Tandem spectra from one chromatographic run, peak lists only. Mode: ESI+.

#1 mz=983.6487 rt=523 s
质荷比	相对强度
983.648	100
981.540	3
283.263	2
284.266	1
980.560	1
895.600	1
979.568	1

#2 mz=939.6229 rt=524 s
质荷比	相对强度
939.623	100
283.263	1
284.267	1

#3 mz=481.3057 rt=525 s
质荷比	相对强度
481.305	100
283.263	16
284.266	3
479.335	1
89.060	1
478.293	1
478.802	1
196.084	1

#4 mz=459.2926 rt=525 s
质荷比	相对强度
459.292	100
283.263	63
284.267	13
456.285	7
457.351	4
457.287	4
196.086	3
456.783	3
133.084	3
174.072	3
89.060	2
161.066	2
218.099	2
346.219	2
262.120	2
240.109	2
277.094	2
207.054	1
233.071	1

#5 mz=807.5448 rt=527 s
质荷比	相对强度
807.545	100
284.267	1

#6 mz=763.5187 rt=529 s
质荷比	相对强度
763.519	100
763.889	2
763.984	1

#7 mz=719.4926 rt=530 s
质荷比	相对强度
719.494	100
719.852	2
719.945	1

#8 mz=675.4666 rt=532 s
质荷比	相对强度
675.467	100
419.227	1

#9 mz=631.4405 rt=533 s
质荷比	相对强度
631.441	100
375.201	1

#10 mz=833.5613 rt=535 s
质荷比	相对强度
833.561	100
831.543	1
309.280	1

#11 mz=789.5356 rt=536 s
质荷比	相对强度
789.535	100
309.279	1

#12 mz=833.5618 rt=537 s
质荷比	相对强度
833.562	100
831.543	1
309.280	1
310.284	1

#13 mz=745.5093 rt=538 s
质荷比	相对强度
745.509	100

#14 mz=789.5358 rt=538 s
质荷比	相对强度
789.536	100
787.521	1
310.282	1

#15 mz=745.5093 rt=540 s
质荷比	相对强度
745.509	100
743.492	1

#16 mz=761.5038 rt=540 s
质荷比	相对强度
761.504	100
759.486	4
171.139	1
199.170	1

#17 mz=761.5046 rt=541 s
质荷比	相对强度
761.504	100
759.487	2
701.482	1

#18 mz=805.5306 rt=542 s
质荷比	相对强度
805.530	100
803.509	13
803.167	8
802.831	7
803.837	4
749.448	3
747.469	2
689.425	2
804.006	2
750.454	1
629.398	1
745.508	1
746.510	1
802.514	1
690.428	1
227.202	1
687.440	1
802.989	1
411.307	1
745.442	1
89.060	1
309.279	1
569.384	1
283.265	1
311.289	1
748.469	1
143.106	1
801.499	1

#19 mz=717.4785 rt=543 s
质荷比	相对强度
717.478	100
715.462	3

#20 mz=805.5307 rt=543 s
质荷比	相对强度
805.528	100
803.505	75
803.168	58
802.835	41
749.448	28
803.837	22
747.466	17
689.427	15
750.448	11
629.406	10
804.001	10
802.494	9
748.478	6
788.497	6
802.990	5
788.161	5
745.514	5
687.447	5
690.421	4
627.420	4
569.386	4
367.338	4
411.307	4
539.354	4
802.154	4
133.087	3
745.447	3
184.073	3

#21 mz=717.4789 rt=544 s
质荷比	相对强度
717.478	100
715.462	2

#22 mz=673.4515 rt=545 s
质荷比	相对强度
673.452	100
671.433	3
670.421	1
670.921	1

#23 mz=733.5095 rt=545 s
质荷比	相对强度
733.510	100
675.409	5
731.462	5
615.393	3
730.458	3
730.960	2
676.416	2
555.363	2
311.294	1
133.087	1
729.951	1
730.120	1
89.060	1
616.393	1
731.963	1
413.341	1
712.591	1
495.344	1
729.790	1
87.046	1
177.115	1
463.257	1

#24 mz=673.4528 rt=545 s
质荷比	相对强度
673.452	100
671.435	2
670.421	1
670.922	1

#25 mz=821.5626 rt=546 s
质荷比	相对强度
821.563	100
761.451	3
818.534	2
819.532	2
762.452	1
817.557	1
701.433	1
297.280	1
298.283	1
641.405	1
819.027	1
763.467	1
702.428	1

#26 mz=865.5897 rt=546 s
质荷比	相对强度
865.589	100
862.588	6
863.556	5
861.589	4
807.485	2
862.504	2
808.480	1
805.493	1
747.459	1
283.262	1
627.431	1
745.441	1
863.043	1
836.421	1
744.474	1
806.466	1
862.160	1
298.284	1
687.443	1
297.280	1
809.502	1
803.506	1
862.043	1
177.109	1
808.554	1

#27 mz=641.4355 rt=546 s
质荷比	相对强度
641.436	100
638.396	8
639.399	4
578.376	3
297.281	2
518.356	2
227.202	1
458.332	1
283.265	1
579.381	1
639.902	1
298.281	1
171.137	1
311.295	1
577.372	1

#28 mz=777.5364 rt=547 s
质荷比	相对强度
777.536	100
773.819	3
774.499	3
774.150	2
775.505	1
297.280	1
759.141	1
758.805	1
773.500	1
774.996	1
721.451	1
298.285	1
719.442	1

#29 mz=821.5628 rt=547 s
质荷比	相对强度
821.563	100
819.526	3
818.531	3
818.569	3
761.450	2
762.454	1
701.429	1
817.570	1
298.285	1
819.019	1
702.433	1
818.429	1
641.405	1
820.010	1
818.800	1
133.085	1

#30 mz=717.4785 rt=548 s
质荷比	相对强度
717.478	100
715.452	52
715.114	47
714.780	38
715.956	17
715.783	14
714.434	3
661.430	2
311.295	2
133.087	2
601.415	2
89.060	1

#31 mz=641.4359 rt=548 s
质荷比	相对强度
641.436	100
638.399	9
297.280	5
639.403	5
578.377	4
518.357	2
458.334	2
298.284	2
283.264	2
303.144	1
604.384	1
311.294	1
611.373	1
227.202	1
579.379	1
604.882	1
639.889	1
577.366	1
133.086	1
517.352	1
398.312	1
147.118	1
521.305	1

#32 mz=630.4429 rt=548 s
质荷比	相对强度
627.405	100
626.898	52
628.410	33
117.092	25
627.905	23

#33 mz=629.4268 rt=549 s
质荷比	相对强度
629.426	100
626.395	5
627.404	3
626.897	3
627.901	1
311.296	1
117.090	1

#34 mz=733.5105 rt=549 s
质荷比	相对强度
733.511	100
730.125	4
730.463	4
729.790	4
714.782	1
731.466	1
715.117	1
675.416	1
730.797	1
730.964	1
615.389	1
715.449	1
676.416	1

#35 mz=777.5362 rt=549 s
质荷比	相对强度
777.538	100
774.507	2
775.492	1
721.455	1
775.000	1
773.536	1

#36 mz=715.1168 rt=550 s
质荷比	相对强度
715.116	100
297.280	37
298.284	11
713.438	8
712.462	4
711.453	4
177.112	4
700.446	4
133.087	4
283.265	3
678.927	3
89.059	3
712.974	3
678.415	3
166.092	3
711.960	2
311.296	2
655.446	2
679.434	2
649.412	2
227.204	2
686.435	2
649.924	2
713.099	2
712.758	1
700.776	1
144.078	1
413.344	1

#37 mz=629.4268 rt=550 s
质荷比	相对强度
629.426	100
627.403	23
627.904	14
311.295	2
626.393	1
626.894	1

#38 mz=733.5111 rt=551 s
质荷比	相对强度
733.511	100
730.467	3
730.124	2
729.792	2
675.413	2
715.115	1
731.474	1
714.777	1
730.973	1
615.395	1
676.414	1
685.768	1
715.449	1
685.430	1
730.800	1
133.087	1

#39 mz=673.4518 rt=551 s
质荷比	相对强度
671.426	100
671.089	81
670.754	62
673.452	44
671.929	34
671.758	18
670.451	5
642.412	4
670.958	3
670.403	2

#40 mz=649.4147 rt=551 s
质荷比	相对强度
646.461	100
649.413	67
647.462	28
645.461	10
311.296	7
612.376	4
589.374	4
612.882	3
309.280	2
613.381	2

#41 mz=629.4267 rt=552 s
质荷比	相对强度
629.427	100
627.403	87
627.905	57
311.296	4

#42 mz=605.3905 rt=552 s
质荷比	相对强度
605.390	100
602.435	17
311.296	8
603.437	4
312.299	2
227.203	1
601.436	1
143.107	1
549.374	1
133.087	1

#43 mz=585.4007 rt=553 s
质荷比	相对强度
583.376	100
585.400	99
583.878	56
582.369	26
582.871	19
311.296	11

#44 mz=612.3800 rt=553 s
质荷比	相对强度
612.379	100
311.296	11
609.396	10
549.378	5
610.400	5
583.374	5
583.876	3
312.300	3
582.365	3
283.264	2
287.275	2
133.087	2
582.869	2
489.358	1
584.380	1
550.383	1
609.889	1
489.320	1
135.119	1
490.360	1
89.060	1
575.866	1
609.473	1
560.357	1
429.334	1
87.044	1
451.214	1
363.165	1

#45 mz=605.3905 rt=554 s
质荷比	相对强度
605.391	100
602.436	66
603.436	19
311.297	7
601.434	4
568.354	3
312.300	2
569.357	2
568.853	2

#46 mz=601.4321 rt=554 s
质荷比	相对强度
601.432	100
598.382	22
598.885	14
599.385	7
311.296	5
568.354	2
568.857	1
599.888	1
331.179	1
312.300	1

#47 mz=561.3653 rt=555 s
质荷比	相对强度
561.365	100
558.409	9
311.297	9
312.301	2
559.413	2
310.313	1
227.203	1
503.340	1
282.280	1

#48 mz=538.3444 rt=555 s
质荷比	相对强度
538.344	100
311.297	30
312.300	6
171.140	4
227.202	4
297.283	3
133.087	2
89.060	2
95.088	1
177.114	1
298.285	1
313.306	1

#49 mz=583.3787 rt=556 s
质荷比	相对强度
583.378	100
311.297	9
546.340	2
312.302	2
581.378	2
298.285	1
546.843	1
313.304	1
101.060	1
297.281	1
580.390	1
133.088	1

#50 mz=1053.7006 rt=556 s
质荷比	相对强度
1053.699	100
311.298	12
312.302	3
1050.753	2
133.088	2
1051.762	2
227.203	2
1050.637	2
171.140	1
1051.625	1
1051.687	1
1049.626	1
228.207	1
177.114	1
89.060	1
1049.755	1
172.144	1

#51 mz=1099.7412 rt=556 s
质荷比	相对强度
1099.740	100
1097.726	14
1096.622	9
1095.617	7
1097.628	5
311.297	2
1096.036	1
1036.603	1
1097.056	1
1035.605	1
133.087	1
1037.609	1
312.301	1
1096.482	1

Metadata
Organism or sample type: Homo sapiens
Mass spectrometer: maXis
Preparation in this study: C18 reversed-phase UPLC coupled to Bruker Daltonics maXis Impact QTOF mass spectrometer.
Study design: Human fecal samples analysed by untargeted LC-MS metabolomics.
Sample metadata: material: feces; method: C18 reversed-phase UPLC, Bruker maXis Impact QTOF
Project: ONR - Human- QTOF
Tags: human, fecal
Repository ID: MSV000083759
